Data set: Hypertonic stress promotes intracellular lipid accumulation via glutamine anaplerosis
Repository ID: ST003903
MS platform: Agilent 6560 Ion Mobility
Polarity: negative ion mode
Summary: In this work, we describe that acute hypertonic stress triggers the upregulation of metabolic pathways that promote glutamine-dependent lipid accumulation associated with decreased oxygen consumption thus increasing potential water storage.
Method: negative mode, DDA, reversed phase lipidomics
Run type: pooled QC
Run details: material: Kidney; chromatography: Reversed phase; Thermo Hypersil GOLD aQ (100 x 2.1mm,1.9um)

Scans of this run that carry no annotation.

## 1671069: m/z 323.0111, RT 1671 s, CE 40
(101.020; 100),(101.138; 4),(139.018; 4),(167.149; 9),(179.135; 13)
(239.164; 6),(243.133; 5),(256.807; 6),(256.846; 5),(262.720; 22)
(288.750; 11),(308.891; 7),(320.219; 4)

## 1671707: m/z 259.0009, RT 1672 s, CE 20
(129.018; 8),(143.839; 5),(148.983; 8),(151.845; 4),(169.863; 5)
(173.205; 6),(175.988; 100),(179.079; 5),(181.816; 6),(185.075; 20)
(200.047; 4),(213.149; 67),(218.121; 4),(251.266; 6),(252.944; 5)

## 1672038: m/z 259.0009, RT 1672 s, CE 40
(103.941; 8),(128.995; 100),(150.132; 20),(151.040; 4),(158.002; 4)
(159.970; 6),(160.935; 13),(181.104; 8),(206.146; 4),(218.141; 4)
(231.262; 7),(240.980; 5),(248.058; 7),(255.922; 25),(255.978; 5)

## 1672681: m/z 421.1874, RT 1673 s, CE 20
(106.961; 6),(121.862; 7),(135.135; 13),(139.000; 95),(147.063; 5)
(154.034; 7),(162.101; 7),(192.990; 47),(210.992; 100),(218.927; 10)
(225.008; 26),(234.249; 5),(235.042; 5),(238.187; 8),(265.816; 8)
(276.002; 5),(276.990; 8),(290.779; 7),(297.193; 5),(317.009; 20)
(323.174; 5),(342.260; 6),(345.704; 9),(354.368; 6),(368.205; 5)
(403.741; 5),(409.504; 5),(415.471; 97)

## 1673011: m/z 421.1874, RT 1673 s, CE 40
(118.993; 85),(127.976; 100),(165.152; 7),(173.082; 4),(196.084; 5)
(206.850; 8),(232.841; 9),(249.242; 5),(253.996; 57),(257.912; 6)
(259.013; 5),(275.811; 5),(276.950; 8),(287.736; 4),(291.954; 14)
(296.270; 5),(325.233; 8),(376.126; 5),(387.299; 5),(400.975; 37)
(401.263; 6),(417.826; 5)

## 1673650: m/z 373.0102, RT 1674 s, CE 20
(100.023; 10),(105.067; 5),(105.989; 12),(156.989; 45),(178.168; 5)
(208.208; 8),(219.102; 11),(228.991; 34),(234.249; 14),(247.020; 81)
(247.862; 16),(248.058; 8),(248.975; 62),(248.991; 100),(258.711; 12)
(263.960; 6),(268.977; 21),(272.799; 11),(298.033; 31),(319.895; 14)
(324.287; 6),(332.992; 8),(338.239; 7),(343.322; 6),(350.191; 17)
(351.092; 6),(358.001; 8),(364.040; 5)

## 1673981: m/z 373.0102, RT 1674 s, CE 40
(131.905; 5),(140.147; 5),(141.017; 66),(153.034; 7),(163.039; 100)
(199.001; 79),(216.150; 9),(227.068; 7),(228.984; 92),(230.037; 8)
(230.072; 7),(240.225; 7),(246.773; 6),(257.203; 6),(275.915; 6)
(291.360; 11),(296.200; 7),(302.321; 8),(303.216; 6),(303.307; 5)
(326.746; 5),(331.173; 12),(335.336; 5),(336.911; 5),(347.160; 5)
(362.357; 6),(362.431; 8),(368.252; 5)

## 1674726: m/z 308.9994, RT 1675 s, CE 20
(145.151; 5),(154.141; 5),(165.011; 90),(165.980; 8),(177.006; 21)
(178.987; 52),(205.134; 4),(205.952; 9),(220.014; 14),(256.155; 100)
(256.234; 5),(261.824; 5),(288.081; 6),(301.252; 10)

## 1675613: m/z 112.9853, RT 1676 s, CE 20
(109.565; 50),(110.284; 100)

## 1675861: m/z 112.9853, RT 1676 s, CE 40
(100.866; 72),(105.335; 100),(108.581; 86)

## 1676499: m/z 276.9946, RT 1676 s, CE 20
(105.889; 5),(107.040; 6),(110.923; 5),(114.869; 9),(115.059; 8)
(127.840; 6),(129.000; 100),(150.838; 7),(152.991; 52),(154.902; 6)
(169.162; 8),(172.981; 6),(183.804; 6),(185.032; 6),(203.073; 9)
(216.991; 56),(218.989; 5),(220.982; 69),(223.930; 13),(228.038; 8)
(233.770; 13),(236.983; 17),(242.217; 6),(244.272; 11),(246.762; 6)
(260.722; 6),(270.822; 6),(273.874; 8)

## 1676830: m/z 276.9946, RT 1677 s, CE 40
(104.128; 6),(106.110; 8),(107.077; 6),(119.122; 5),(122.896; 9)
(122.962; 6),(131.000; 7),(132.117; 7),(140.993; 100),(142.043; 18)
(155.942; 4),(168.886; 4),(176.082; 9),(182.919; 5),(227.913; 5)
(238.199; 6),(238.224; 7),(246.969; 4),(248.995; 6),(251.294; 8)
(257.778; 7),(259.802; 5),(261.284; 7),(274.939; 4)
